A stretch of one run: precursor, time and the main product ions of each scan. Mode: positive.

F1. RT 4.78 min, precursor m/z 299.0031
<109.848, 239>,
<137.107, 239>,
<155.034, 234>,
<175.953, 239>,
<192.827, 264>,
<220.035, 269>,
<222.780, 234>,
<231.054, 218>,
<240.234, 1000>,
<240.764, 284>,
<242.866, 234>,
<257.251, 228>,
<258.252, 289>,
<279.149, 299>

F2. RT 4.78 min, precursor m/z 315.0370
<113.096, 1000>,
<119.084, 636>,
<120.959, 764>,
<130.999, 855>,
<158.019, 691>,
<179.937, 618>,
<207.792, 600>,
<225.895, 818>,
<257.013, 945>,
<267.223, 891>,
<277.224, 727>,
<287.253, 636>,
<292.008, 928>,
<313.213, 855>

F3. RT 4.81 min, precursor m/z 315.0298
<130.965, 865>,
<149.062, 769>,
<171.108, 827>,
<187.866, 750>,
<197.078, 865>,
<207.038, 654>,
<212.021, 673>,
<224.942, 673>,
<269.162, 442>,
<269.953, 942>,
<313.207, 1000>

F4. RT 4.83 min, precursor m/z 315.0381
<82.111, 720>,
<182.165, 700>,
<184.029, 600>,
<199.100, 860>,
<219.212, 1000>,
<227.051, 740>,
<233.222, 800>,
<313.184, 720>,
<313.214, 760>

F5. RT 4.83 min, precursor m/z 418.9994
<97.106, 597>,
<109.102, 623>,
<240.129, 649>,
<265.073, 727>,
<336.009, 649>,
<338.323, 597>,
<353.112, 701>,
<357.218, 701>,
<378.987, 636>,
<401.715, 948>,
<411.155, 610>,
<414.159, 675>,
<417.196, 727>,
<417.223, 1000>

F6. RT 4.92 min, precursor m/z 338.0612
<82.926, 593>,
<121.103, 556>,
<139.081, 704>,
<149.062, 944>,
<158.157, 574>,
<224.936, 796>,
<265.047, 833>,
<274.157, 704>,
<275.077, 1000>,
<281.929, 870>,
<293.213, 740>,
<294.199, 537>,
<319.186, 740>,
<336.228, 611>

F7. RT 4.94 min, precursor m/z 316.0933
<93.078, 176>,
<114.065, 162>,
<172.190, 144>,
<214.212, 275>,
<215.966, 187>,
<248.239, 155>,
<250.251, 275>,
<251.267, 204>,
<257.064, 148>,
<276.217, 208>,
<279.229, 144>,
<280.263, 1000>,
<281.264, 423>,
<298.276, 180>

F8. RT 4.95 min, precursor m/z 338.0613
<167.074, 625>,
<172.062, 1000>,
<175.043, 536>,
<207.098, 536>,
<213.144, 625>,
<241.101, 732>,
<249.187, 643>,
<253.921, 536>,
<253.981, 857>,
<258.115, 964>,
<281.174, 571>,
<307.191, 768>,
<319.207, 750>,
<332.157, 714>

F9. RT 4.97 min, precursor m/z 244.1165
<128.955, 600>,
<132.995, 945>,
<180.178, 473>,
<182.948, 436>,
<198.242, 654>,
<201.139, 982>,
<203.105, 909>,
<205.223, 873>,
<212.155, 1000>,
<221.034, 436>,
<222.074, 509>,
<225.892, 473>,
<237.107, 509>,
<240.246, 945>

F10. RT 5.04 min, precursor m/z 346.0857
<90.858, 833>,
<214.891, 778>,
<217.067, 870>,
<227.054, 667>,
<227.201, 1000>,
<241.992, 778>,
<266.160, 796>,
<275.335, 815>,
<286.104, 889>

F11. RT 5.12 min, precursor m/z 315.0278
<120.118, 469>,
<135.018, 655>,
<140.078, 729>,
<141.994, 469>,
<163.149, 544>,
<172.109, 494>,
<203.133, 482>,
<214.911, 444>,
<227.123, 593>,
<257.153, 482>,
<277.134, 704>,
<282.280, 482>,
<295.220, 482>,
<313.208, 1000>

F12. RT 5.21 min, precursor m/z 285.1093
<100.958, 308>,
<111.079, 322>,
<146.192, 322>,
<157.125, 357>,
<173.084, 364>,
<216.970, 343>,
<225.147, 287>,
<239.950, 406>,
<246.021, 294>,
<247.240, 350>,
<253.116, 245>,
<268.264, 1000>,
<275.176, 343>,
<283.310, 266>

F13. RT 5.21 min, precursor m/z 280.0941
<95.980, 46>,
<111.966, 55>,
<155.914, 46>,
<177.161, 413>,
<223.131, 367>,
<235.198, 321>,
<237.131, 339>,
<247.236, 293>,
<278.179, 1000>

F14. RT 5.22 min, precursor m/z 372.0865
<158.017, 441>,
<167.102, 419>,
<197.089, 398>,
<236.899, 398>,
<253.222, 1000>,
<254.222, 344>,
<277.970, 430>,
<291.037, 365>,
<292.083, 462>,
<315.001, 527>,
<318.252, 419>,
<369.222, 376>,
<370.198, 516>,
<370.244, 645>

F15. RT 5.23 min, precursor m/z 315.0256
<76.018, 796>,
<95.091, 857>,
<165.017, 694>,
<165.137, 714>,
<167.143, 776>,
<217.087, 653>,
<225.139, 755>,
<227.057, 674>,
<230.072, 674>,
<263.236, 714>,
<279.229, 735>,
<280.241, 1000>,
<299.955, 898>,
<313.223, 714>

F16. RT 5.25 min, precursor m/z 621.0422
<175.979, 697>,
<183.136, 576>,
<227.168, 652>,
<261.972, 712>,
<305.182, 743>,
<363.957, 1000>,
<393.221, 591>,
<401.225, 561>,
<403.960, 561>,
<560.094, 606>,
<588.361, 576>,
<606.416, 606>,
<619.342, 1000>,
<619.382, 576>

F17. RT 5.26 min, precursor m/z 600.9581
<179.063, 431>,
<220.118, 529>,
<263.091, 520>,
<314.203, 471>,
<343.231, 441>,
<477.324, 480>,
<506.873, 441>,
<524.657, 441>,
<534.140, 471>,
<555.830, 480>,
<581.354, 480>,
<597.335, 647>,
<598.330, 1000>,
<599.323, 784>

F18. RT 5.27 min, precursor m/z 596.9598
<129.021, 772>,
<207.135, 825>,
<229.930, 877>,
<292.161, 965>,
<309.970, 737>,
<314.207, 754>,
<336.849, 895>,
<352.189, 983>,
<403.276, 877>,
<478.943, 912>,
<526.531, 842>,
<563.046, 1000>,
<565.300, 825>,
<594.338, 930>

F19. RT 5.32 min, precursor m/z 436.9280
<93.049, 730>,
<99.053, 1000>,
<143.958, 846>,
<147.086, 750>,
<183.101, 634>,
<187.152, 615>,
<224.969, 692>,
<270.819, 654>,
<339.084, 673>,
<359.354, 634>,
<395.168, 808>,
<406.251, 730>,
<411.062, 712>,
<434.258, 904>

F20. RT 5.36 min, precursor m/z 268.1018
<98.978, 291>,
<103.894, 228>,
<106.918, 417>,
<111.042, 457>,
<127.102, 181>,
<167.965, 370>,
<169.047, 331>,
<205.155, 354>,
<207.049, 315>,
<227.087, 1000>,
<236.109, 441>,
<240.030, 205>,
<245.091, 354>,
<249.262, 291>

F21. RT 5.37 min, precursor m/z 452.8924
<111.090, 684>,
<208.955, 667>,
<219.089, 650>,
<224.936, 684>,
<256.739, 983>,
<308.172, 800>,
<323.997, 700>,
<335.069, 717>,
<358.220, 717>,
<371.225, 650>,
<413.253, 767>,
<440.857, 634>,
<450.290, 684>,
<451.297, 1000>

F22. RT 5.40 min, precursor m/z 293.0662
<112.061, 331>,
<140.946, 346>,
<142.123, 376>,
<160.137, 1000>,
<173.132, 406>,
<207.075, 376>,
<225.112, 361>,
<231.196, 519>,
<232.069, 474>,
<263.185, 323>,
<273.215, 398>,
<277.214, 391>,
<291.116, 331>,
<291.186, 316>

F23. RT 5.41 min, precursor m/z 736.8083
<133.089, 723>,
<145.027, 600>,
<145.046, 631>,
<177.111, 569>,
<217.190, 585>,
<329.898, 615>,
<339.198, 831>,
<397.220, 754>,
<513.218, 646>,
<537.336, 615>,
<645.355, 600>,
<674.333, 785>,
<722.405, 754>,
<734.444, 1000>

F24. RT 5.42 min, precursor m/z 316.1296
<106.877, 577>,
<197.056, 731>,
<215.048, 526>,
<259.174, 397>,
<269.188, 551>,
<269.270, 436>,
<271.082, 436>,
<279.238, 449>,
<281.251, 526>,
<300.292, 410>,
<301.134, 513>,
<312.174, 192>,
<313.315, 410>,
<314.325, 1000>

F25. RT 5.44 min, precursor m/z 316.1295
<100.078, 434>,
<106.088, 1000>,
<147.968, 478>,
<156.079, 467>,
<227.042, 445>,
<254.152, 445>,
<258.185, 422>,
<277.780, 711>,
<280.307, 645>,
<292.964, 478>,
<294.725, 511>,
<297.245, 722>,
<298.313, 455>,
<313.323, 778>

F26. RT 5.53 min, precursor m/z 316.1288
<106.092, 667>,
<137.109, 685>,
<149.059, 815>,
<156.188, 704>,
<196.871, 815>,
<245.222, 667>,
<250.990, 723>,
<255.124, 834>,
<273.011, 815>,
<275.777, 1000>,
<296.131, 834>,
<299.297, 667>,
<314.203, 834>,
<314.334, 778>

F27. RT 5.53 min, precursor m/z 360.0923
<123.118, 759>,
<132.106, 963>,
<237.150, 945>,
<255.226, 370>,
<266.030, 908>,
<268.274, 463>,
<283.072, 759>,
<326.203, 482>,
<329.822, 463>,
<330.191, 834>,
<354.178, 1000>,
<357.173, 555>,
<357.226, 500>,
<358.219, 555>

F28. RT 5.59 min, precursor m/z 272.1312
<137.919, 722>,
<157.107, 93>,
<158.959, 741>,
<160.133, 574>,
<205.064, 926>,
<210.930, 944>,
<228.996, 871>,
<231.130, 666>,
<243.058, 796>,
<254.143, 759>,
<268.797, 93>,
<270.093, 1000>,
<270.198, 741>,
<270.325, 759>

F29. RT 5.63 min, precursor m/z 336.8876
<84.947, 602>,
<135.002, 602>,
<151.073, 687>,
<168.926, 650>,
<205.127, 554>,
<206.183, 470>,
<220.963, 422>,
<265.988, 590>,
<309.029, 410>,
<334.210, 410>,
<334.363, 434>,
<335.193, 530>,
<335.219, 1000>,
<335.248, 554>

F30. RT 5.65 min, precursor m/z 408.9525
<137.091, 552>,
<162.968, 1000>,
<182.950, 517>,
<240.015, 673>,
<257.016, 483>,
<293.213, 552>,
<320.991, 552>,
<325.988, 500>,
<363.896, 535>,
<365.218, 552>,
<365.903, 742>,
<367.015, 517>,
<383.152, 586>,
<407.275, 604>

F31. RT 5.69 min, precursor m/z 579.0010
<176.072, 583>,
<253.180, 519>,
<276.926, 557>,
<302.327, 544>,
<311.126, 1000>,
<312.131, 557>,
<317.120, 595>,
<343.139, 519>,
<344.718, 620>,
<459.259, 595>,
<471.481, 734>,
<485.104, 519>,
<557.727, 570>,
<575.333, 684>

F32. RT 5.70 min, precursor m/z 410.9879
<129.057, 945>,
<227.180, 593>,
<237.113, 704>,
<294.223, 1000>,
<327.099, 630>,
<343.139, 666>,
<344.124, 778>,
<349.196, 815>,
<353.019, 611>,
<355.149, 740>,
<365.340, 796>,
<372.315, 593>,
<409.096, 796>,
<409.196, 759>

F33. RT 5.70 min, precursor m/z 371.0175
<97.106, 966>,
<107.087, 533>,
<204.150, 450>,
<204.819, 600>,
<230.985, 833>,
<255.234, 733>,
<301.214, 516>,
<311.127, 633>,
<319.168, 766>,
<333.272, 600>,
<339.132, 766>,
<350.663, 1000>,
<352.940, 583>,
<369.260, 433>

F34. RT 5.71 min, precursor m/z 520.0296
<177.193, 600>,
<184.085, 725>,
<215.796, 750>,
<233.128, 713>,
<284.092, 638>,
<332.205, 600>,
<361.164, 625>,
<364.116, 600>,
<427.213, 600>,
<433.219, 1000>,
<489.481, 600>,
<493.472, 725>,
<504.336, 675>,
<518.190, 613>

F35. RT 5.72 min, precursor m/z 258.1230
<101.092, 681>,
<119.154, 1000>,
<126.086, 710>,
<158.097, 595>,
<175.035, 565>,
<176.968, 667>,
<184.986, 623>,
<188.948, 855>,
<196.922, 595>,
<203.173, 551>,
<215.224, 595>,
<220.000, 841>,
<235.965, 536>,
<246.755, 493>

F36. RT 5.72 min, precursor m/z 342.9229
<78.929, 860>,
<143.076, 842>,
<149.137, 947>,
<173.011, 1000>,
<201.899, 702>,
<217.187, 684>,
<284.256, 930>,
<292.202, 912>,
<300.169, 772>,
<300.976, 684>,
<302.013, 754>,
<307.244, 789>,
<317.170, 684>,
<341.269, 772>

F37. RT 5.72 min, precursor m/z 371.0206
<210.047, 720>,
<220.183, 603>,
<222.163, 691>,
<235.916, 559>,
<241.086, 632>,
<255.231, 559>,
<257.102, 1000>,
<261.164, 471>,
<286.010, 647>,
<308.983, 720>,
<360.208, 750>,
<369.199, 662>,
<369.277, 691>,
<369.345, 617>

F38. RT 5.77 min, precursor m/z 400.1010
<148.191, 357>,
<161.994, 333>,
<197.076, 341>,
<205.084, 434>,
<217.105, 341>,
<248.995, 364>,
<281.244, 1000>,
<281.321, 333>,
<282.252, 442>,
<343.130, 333>,
<371.091, 326>,
<375.682, 333>,
<389.171, 341>,
<397.313, 326>

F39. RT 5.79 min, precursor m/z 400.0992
<93.074, 300>,
<121.110, 331>,
<153.093, 281>,
<225.883, 262>,
<281.250, 1000>,
<282.249, 413>,
<307.896, 219>,
<308.993, 306>,
<319.182, 319>,
<338.227, 231>,
<356.215, 238>,
<357.147, 244>,
<374.903, 225>,
<398.232, 269>

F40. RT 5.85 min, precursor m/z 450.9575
<129.098, 478>,
<187.844, 630>,
<213.104, 424>,
<257.102, 413>,
<276.154, 446>,
<334.243, 446>,
<365.241, 511>,
<367.080, 467>,
<406.416, 500>,
<409.104, 435>,
<421.204, 467>,
<427.204, 533>,
<428.180, 435>,
<449.286, 1000>

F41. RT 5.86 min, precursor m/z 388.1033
<109.106, 326>,
<149.047, 356>,
<162.075, 303>,
<197.235, 311>,
<241.868, 311>,
<255.185, 371>,
<269.252, 1000>,
<270.175, 280>,
<304.963, 280>,
<329.240, 371>,
<337.138, 455>,
<342.328, 265>,
<358.947, 303>,
<386.208, 258>

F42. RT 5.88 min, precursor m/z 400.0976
<103.097, 203>,
<108.094, 224>,
<111.121, 211>,
<135.115, 216>,
<221.111, 233>,
<281.248, 1000>,
<282.252, 453>,
<284.189, 194>,
<306.003, 216>,
<307.167, 241>,
<315.259, 224>,
<327.701, 297>,
<342.984, 198>,
<364.207, 207>

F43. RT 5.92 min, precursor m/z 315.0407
<97.108, 710>,
<112.080, 613>,
<135.004, 710>,
<149.062, 468>,
<156.007, 532>,
<165.017, 678>,
<165.161, 500>,
<196.983, 661>,
<202.105, 806>,
<213.040, 775>,
<273.035, 484>,
<275.114, 629>,
<296.289, 500>,
<313.226, 1000>

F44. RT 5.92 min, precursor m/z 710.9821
<124.085, 542>,
<135.014, 1000>,
<168.115, 479>,
<215.133, 656>,
<279.841, 583>,
<308.228, 490>,
<521.339, 531>,
<538.394, 542>,
<557.225, 510>,
<603.896, 521>,
<616.030, 615>,
<681.330, 594>,
<707.846, 500>,
<709.409, 635>

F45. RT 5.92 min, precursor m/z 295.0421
<102.096, 140>,
<115.969, 114>,
<129.995, 140>,
<142.124, 225>,
<145.894, 101>,
<160.135, 295>,
<209.934, 116>,
<210.948, 114>,
<239.242, 132>,
<248.142, 163>,
<272.145, 127>,
<292.325, 127>,
<293.211, 160>,
<293.245, 1000>

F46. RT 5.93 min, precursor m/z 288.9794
<144.104, 656>,
<170.022, 672>,
<177.029, 607>,
<193.129, 738>,
<213.863, 672>,
<215.058, 672>,
<233.089, 1000>,
<245.145, 394>,
<248.085, 804>,
<273.213, 607>,
<286.317, 853>,
<287.152, 836>

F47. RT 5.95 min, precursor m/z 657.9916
<133.087, 726>,
<205.133, 808>,
<227.195, 657>,
<251.201, 671>,
<347.188, 767>,
<381.985, 699>,
<516.448, 740>,
<531.921, 794>,
<564.265, 740>,
<600.619, 1000>,
<637.363, 685>,
<651.401, 726>,
<653.186, 685>,
<654.366, 904>

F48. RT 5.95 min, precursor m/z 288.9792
<161.064, 407>,
<165.161, 389>,
<177.037, 417>,
<193.057, 352>,
<207.058, 435>,
<217.120, 380>,
<233.098, 472>,
<234.090, 417>,
<241.070, 509>,
<262.288, 639>,
<268.294, 370>,
<273.218, 1000>,
<287.067, 370>,
<287.086, 380>

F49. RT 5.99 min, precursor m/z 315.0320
<111.059, 634>,
<135.009, 619>,
<140.076, 845>,
<208.236, 507>,
<214.911, 549>,
<226.889, 479>,
<254.286, 648>,
<254.930, 465>,
<257.182, 1000>,
<277.184, 704>,
<287.041, 619>,
<298.306, 605>,
<313.149, 535>,
<313.237, 775>

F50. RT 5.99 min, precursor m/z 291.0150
<115.038, 375>,
<158.122, 382>,
<160.135, 1000>,
<174.798, 294>,
<191.935, 338>,
<209.156, 272>,
<222.810, 287>,
<273.217, 456>,
<273.245, 397>,
<289.121, 287>,
<289.158, 978>,
<289.194, 368>,
<289.220, 302>,
<289.291, 294>

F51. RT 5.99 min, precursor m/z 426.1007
<96.093, 782>,
<99.046, 818>,
<109.102, 763>,
<179.092, 782>,
<192.954, 782>,
<220.934, 745>,
<221.224, 672>,
<247.049, 927>,
<322.937, 818>,
<325.259, 763>,
<367.294, 1000>,
<378.128, 709>,
<398.868, 709>,
<409.986, 672>

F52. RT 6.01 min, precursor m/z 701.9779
<190.123, 662>,
<212.134, 912>,
<227.210, 677>,
<357.214, 1000>,
<361.137, 721>,
<409.812, 706>,
<441.458, 721>,
<555.520, 794>,
<603.596, 706>,
<636.372, 721>,
<671.901, 1000>,
<685.510, 662>,
<699.427, 691>,
<699.934, 867>

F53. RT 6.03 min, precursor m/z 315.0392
<94.071, 525>,
<105.035, 462>,
<135.009, 475>,
<203.111, 363>,
<227.949, 575>,
<257.188, 300>,
<269.995, 675>,
<279.205, 350>,
<281.942, 500>,
<287.864, 713>,
<297.173, 438>,
<304.174, 788>,
<313.184, 1000>,
<313.241, 500>

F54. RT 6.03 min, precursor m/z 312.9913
<105.074, 1000>,
<114.842, 839>,
<115.077, 339>,
<135.046, 232>,
<149.062, 643>,
<166.080, 589>,
<175.030, 661>,
<179.129, 89>,
<195.948, 750>,
<211.104, 839>,
<229.110, 964>,
<252.038, 875>,
<274.916, 732>,
<311.151, 679>

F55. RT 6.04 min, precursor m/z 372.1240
<123.056, 793>,
<129.095, 604>,
<254.127, 483>,
<282.932, 569>,
<316.302, 793>,
<329.201, 621>,
<331.135, 707>,
<334.989, 414>,
<347.135, 207>,
<353.216, 689>,
<354.339, 535>,
<356.963, 689>,
<370.244, 345>,
<370.331, 1000>

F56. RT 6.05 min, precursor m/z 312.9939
<153.186, 107>,
<210.997, 447>,
<246.908, 875>,
<250.121, 839>,
<250.896, 679>,
<251.145, 804>,
<282.143, 714>,
<295.173, 518>,
<296.296, 214>,
<297.074, 554>,
<311.107, 1000>,
<311.244, 589>,
<311.282, 714>

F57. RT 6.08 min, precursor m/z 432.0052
<95.095, 759>,
<133.085, 759>,
<197.979, 570>,
<268.164, 532>,
<287.182, 1000>,
<288.185, 544>,
<321.223, 620>,
<349.077, 620>,
<351.144, 557>,
<362.720, 607>,
<368.164, 544>,
<429.181, 544>,
<429.791, 506>,
<430.282, 544>

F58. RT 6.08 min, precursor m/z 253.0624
<145.853, 85>,
<190.021, 729>,
<195.214, 780>,
<196.964, 678>,
<206.208, 170>,
<217.199, 797>,
<219.213, 678>,
<233.940, 1000>,
<251.160, 508>

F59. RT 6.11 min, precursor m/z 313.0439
<106.088, 714>,
<135.122, 1000>,
<169.198, 1000>,
<245.166, 490>,
<251.091, 551>,
<252.252, 347>,
<264.089, 571>,
<264.944, 306>,
<271.167, 755>,
<272.180, 918>,
<295.145, 510>,
<311.191, 449>,
<311.254, 612>

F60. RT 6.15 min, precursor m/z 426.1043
<107.087, 572>,
<122.073, 560>,
<139.036, 536>,
<209.119, 596>,
<245.082, 500>,
<288.915, 512>,
<307.266, 548>,
<322.310, 512>,
<351.849, 512>,
<357.177, 596>,
<358.160, 1000>,
<365.137, 988>,
<367.160, 572>,
<424.240, 548>

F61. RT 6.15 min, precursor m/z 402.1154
<134.944, 481>,
<140.889, 531>,
<232.782, 642>,
<264.966, 481>,
<281.244, 494>,
<283.263, 1000>,
<283.706, 469>,
<315.181, 444>,
<320.022, 716>,
<329.186, 444>,
<359.105, 556>,
<399.171, 457>,
<399.303, 716>,
<399.358, 556>

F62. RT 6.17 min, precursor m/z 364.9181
<195.116, 551>,
<258.978, 816>,
<269.982, 551>,
<270.289, 960>,
<285.098, 327>,
<306.964, 613>,
<322.026, 1000>,
<327.192, 531>,
<332.712, 694>,
<360.222, 408>,
<363.167, 816>,
<363.205, 510>,
<363.239, 674>,
<363.265, 714>

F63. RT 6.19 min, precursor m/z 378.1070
<212.088, 1000>,
<226.955, 729>,
<258.994, 854>,
<265.186, 917>,
<308.899, 938>,
<310.008, 521>,
<313.209, 896>,
<316.981, 500>,
<336.180, 604>,
<339.924, 896>,
<363.121, 917>,
<365.168, 1000>,
<368.232, 417>,
<375.242, 500>

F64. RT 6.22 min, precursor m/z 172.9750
<99.087, 836>,
<128.953, 653>,
<130.967, 1000>,
<132.003, 816>,
<154.975, 959>,
<159.104, 796>,
<167.076, 776>

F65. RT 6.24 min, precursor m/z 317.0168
<135.004, 186>,
<137.100, 278>,
<150.062, 165>,
<217.889, 165>,
<232.080, 180>,
<245.811, 191>,
<250.023, 170>,
<277.177, 186>,
<278.222, 304>,
<279.724, 191>,
<315.114, 247>,
<315.156, 144>,
<315.184, 217>,
<315.226, 1000>

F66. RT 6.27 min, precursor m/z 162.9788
<97.959, 490>,
<115.966, 281>,
<118.063, 260>,
<120.107, 417>,
<121.090, 531>,
<122.061, 500>,
<128.066, 448>,
<145.077, 542>,
<146.088, 531>,
<147.086, 458>,
<147.105, 438>,
<161.054, 573>,
<161.105, 1000>

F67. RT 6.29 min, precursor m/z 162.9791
<98.974, 544>,
<105.034, 1000>,
<105.080, 413>,
<106.039, 358>,
<106.070, 369>,
<117.060, 565>,
<121.075, 565>,
<130.053, 413>,
<133.062, 500>,
<137.943, 609>,
<146.088, 489>,
<146.110, 500>,
<156.141, 565>,
<161.107, 739>

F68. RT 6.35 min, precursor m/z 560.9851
<102.071, 893>,
<119.088, 800>,
<218.115, 723>,
<235.797, 785>,
<248.957, 969>,
<268.910, 662>,
<275.100, 693>,
<277.101, 800>,
<337.244, 677>,
<393.967, 939>,
<404.272, 831>,
<456.418, 1000>,
<497.951, 877>,
<557.393, 785>

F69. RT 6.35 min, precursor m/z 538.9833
<210.117, 1000>,
<227.204, 543>,
<245.082, 489>,
<251.946, 606>,
<253.214, 447>,
<297.241, 468>,
<332.201, 649>,
<363.216, 447>,
<398.201, 585>,
<405.762, 500>,
<486.094, 564>,
<496.748, 510>,
<507.307, 521>,
<536.829, 468>

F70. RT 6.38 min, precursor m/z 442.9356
<175.072, 464>,
<227.198, 1000>,
<228.168, 595>,
<228.213, 476>,
<339.253, 524>,
<341.239, 476>,
<369.195, 702>,
<386.161, 488>,
<399.075, 571>,
<402.350, 476>,
<403.880, 595>,
<413.277, 524>,
<427.315, 524>,
<441.218, 583>

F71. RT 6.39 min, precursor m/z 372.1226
<133.106, 448>,
<146.069, 579>,
<233.955, 474>,
<271.905, 434>,
<277.247, 698>,
<283.264, 1000>,
<295.128, 671>,
<295.193, 487>,
<329.204, 592>,
<355.291, 566>,
<361.213, 592>,
<370.133, 434>,
<370.306, 698>,
<370.340, 579>

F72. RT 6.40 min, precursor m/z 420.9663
<121.832, 171>,
<237.984, 128>,
<270.839, 194>,
<279.052, 182>,
<341.264, 1000>,
<341.301, 174>,
<342.267, 260>,
<344.075, 74>,
<351.043, 163>,
<368.695, 120>,
<385.727, 202>,
<410.228, 167>,
<418.366, 155>,
<419.288, 190>

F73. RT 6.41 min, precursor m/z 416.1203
<149.132, 185>,
<207.063, 163>,
<218.744, 155>,
<240.841, 176>,
<264.319, 198>,
<279.954, 309>,
<297.279, 1000>,
<298.278, 176>,
<327.203, 189>,
<330.140, 185>,
<349.798, 206>,
<372.153, 176>,
<397.680, 249>,
<414.358, 378>

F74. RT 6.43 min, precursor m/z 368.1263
<97.002, 500>,
<179.108, 738>,
<198.091, 476>,
<224.080, 416>,
<226.778, 416>,
<268.714, 547>,
<278.261, 429>,
<311.879, 488>,
<327.195, 476>,
<327.204, 750>,
<329.201, 464>,
<333.309, 536>,
<345.208, 1000>,
<366.199, 429>

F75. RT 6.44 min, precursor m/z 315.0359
<91.054, 654>,
<149.062, 763>,
<205.086, 473>,
<208.868, 1000>,
<220.904, 309>,
<243.148, 800>,
<247.020, 691>,
<250.164, 963>,
<255.178, 927>,
<289.704, 309>,
<293.813, 382>

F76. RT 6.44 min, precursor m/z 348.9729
<159.117, 592>,
<160.130, 1000>,
<219.174, 959>,
<267.222, 673>,
<283.072, 775>,
<294.991, 1000>,
<306.124, 755>,
<306.678, 265>,
<307.229, 715>,
<330.201, 959>,
<346.738, 408>,
<347.128, 918>

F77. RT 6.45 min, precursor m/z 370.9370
<107.091, 464>,
<137.096, 505>,
<195.097, 330>,
<213.170, 474>,
<232.135, 464>,
<329.200, 443>,
<333.141, 454>,
<348.055, 495>,
<349.709, 474>,
<350.365, 371>,
<368.354, 825>,
<369.185, 433>,
<369.289, 505>,
<369.361, 1000>

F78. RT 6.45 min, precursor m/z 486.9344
<124.080, 706>,
<133.089, 882>,
<142.947, 706>,
<230.870, 721>,
<322.319, 824>,
<399.743, 750>,
<401.170, 971>,
<402.190, 706>,
<419.168, 1000>,
<431.265, 765>,
<452.257, 780>,
<453.348, 721>,
<484.303, 721>,
<485.288, 780>

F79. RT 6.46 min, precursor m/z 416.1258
<196.902, 566>,
<215.046, 500>,
<230.202, 566>,
<235.244, 473>,
<255.153, 500>,
<283.264, 671>,
<297.283, 1000>,
<298.289, 868>,
<328.973, 579>,
<329.819, 710>,
<351.153, 592>,
<369.170, 710>,
<399.333, 540>,
<414.344, 473>

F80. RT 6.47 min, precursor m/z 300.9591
<133.179, 804>,
<161.797, 902>,
<175.117, 706>,
<207.212, 843>,
<210.875, 902>,
<211.989, 764>,
<216.903, 1000>,
<226.083, 843>,
<245.079, 725>,
<246.083, 843>,
<257.253, 941>,
<258.251, 686>,
<261.045, 725>,
<293.809, 725>

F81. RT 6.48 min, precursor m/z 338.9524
<111.010, 1000>,
<125.140, 837>,
<142.942, 691>,
<229.083, 1000>,
<256.952, 564>,
<263.242, 691>,
<301.134, 618>,
<303.168, 636>,
<304.046, 1000>,
<305.314, 618>,
<316.153, 1000>,
<317.169, 600>,
<337.099, 782>,
<337.240, 855>

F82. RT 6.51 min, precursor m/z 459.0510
<138.917, 627>,
<159.117, 612>,
<165.043, 717>,
<215.147, 717>,
<238.955, 672>,
<284.749, 731>,
<316.149, 776>,
<371.163, 657>,
<392.179, 1000>,
<421.199, 657>,
<453.726, 642>,
<457.026, 672>,
<457.268, 687>,
<457.309, 627>

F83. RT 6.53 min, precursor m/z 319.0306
<114.010, 56>,
<147.047, 422>,
<160.904, 367>,
<189.975, 356>,
<241.995, 556>,
<255.083, 267>,
<261.216, 411>,
<317.212, 400>,
<317.232, 1000>

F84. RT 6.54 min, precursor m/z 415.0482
<111.115, 363>,
<135.002, 510>,
<208.961, 382>,
<211.969, 480>,
<250.124, 559>,
<296.059, 529>,
<297.284, 931>,
<333.145, 461>,
<354.872, 461>,
<369.249, 510>,
<372.987, 363>,
<388.154, 373>,
<413.096, 1000>,
<413.317, 392>

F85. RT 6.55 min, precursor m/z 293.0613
<103.913, 194>,
<116.115, 245>,
<140.109, 397>,
<158.117, 173>,
<158.972, 143>,
<160.135, 1000>,
<228.938, 203>,
<231.209, 211>,
<236.106, 127>,
<273.223, 194>,
<275.157, 93>,
<289.342, 165>,
<291.217, 177>

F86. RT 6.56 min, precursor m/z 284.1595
<107.966, 506>,
<111.084, 418>,
<111.855, 595>,
<135.115, 620>,
<153.127, 443>,
<167.149, 468>,
<173.079, 544>,
<202.071, 557>,
<243.897, 544>,
<247.130, 734>,
<265.194, 570>,
<265.249, 1000>,
<267.109, 481>,
<277.320, 481>

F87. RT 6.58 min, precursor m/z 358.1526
<178.095, 1000>,
<276.191, 588>,
<288.922, 706>,
<289.904, 549>,
<299.156, 784>,
<301.090, 667>,
<319.222, 863>,
<341.302, 686>,
<342.210, 529>,
<356.249, 373>

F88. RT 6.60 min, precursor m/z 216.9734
<78.042, 488>,
<109.058, 429>,
<128.987, 1000>,
<138.917, 238>,
<157.972, 393>,
<215.183, 417>

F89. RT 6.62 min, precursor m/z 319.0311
<87.934, 936>,
<92.989, 383>,
<189.016, 958>,
<211.184, 255>,
<233.040, 553>,
<258.943, 851>,
<278.179, 809>,
<304.966, 766>,
<306.145, 1000>,
<315.948, 787>,
<316.224, 830>,
<317.207, 574>,
<317.237, 894>,
<317.272, 319>

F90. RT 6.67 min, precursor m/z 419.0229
<76.925, 580>,
<209.073, 568>,
<227.150, 642>,
<264.300, 592>,
<285.855, 592>,
<311.324, 494>,
<313.174, 531>,
<329.194, 642>,
<337.884, 518>,
<339.172, 432>,
<347.165, 518>,
<416.370, 1000>,
<417.178, 444>,
<417.385, 518>

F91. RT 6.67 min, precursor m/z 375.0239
<209.122, 630>,
<215.066, 1000>,
<231.932, 278>,
<263.230, 537>,
<281.932, 667>,
<296.957, 574>,
<298.949, 685>,
<316.196, 593>,
<322.137, 852>,
<362.212, 741>,
<368.015, 778>,
<372.445, 241>,
<373.266, 759>,
<373.453, 444>

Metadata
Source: Homo sapiens
Mass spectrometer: maXis
Extract: ethanol-water (1:1)
Clinical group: healthy
Method: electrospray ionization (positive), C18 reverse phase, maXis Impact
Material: skin swab
Title: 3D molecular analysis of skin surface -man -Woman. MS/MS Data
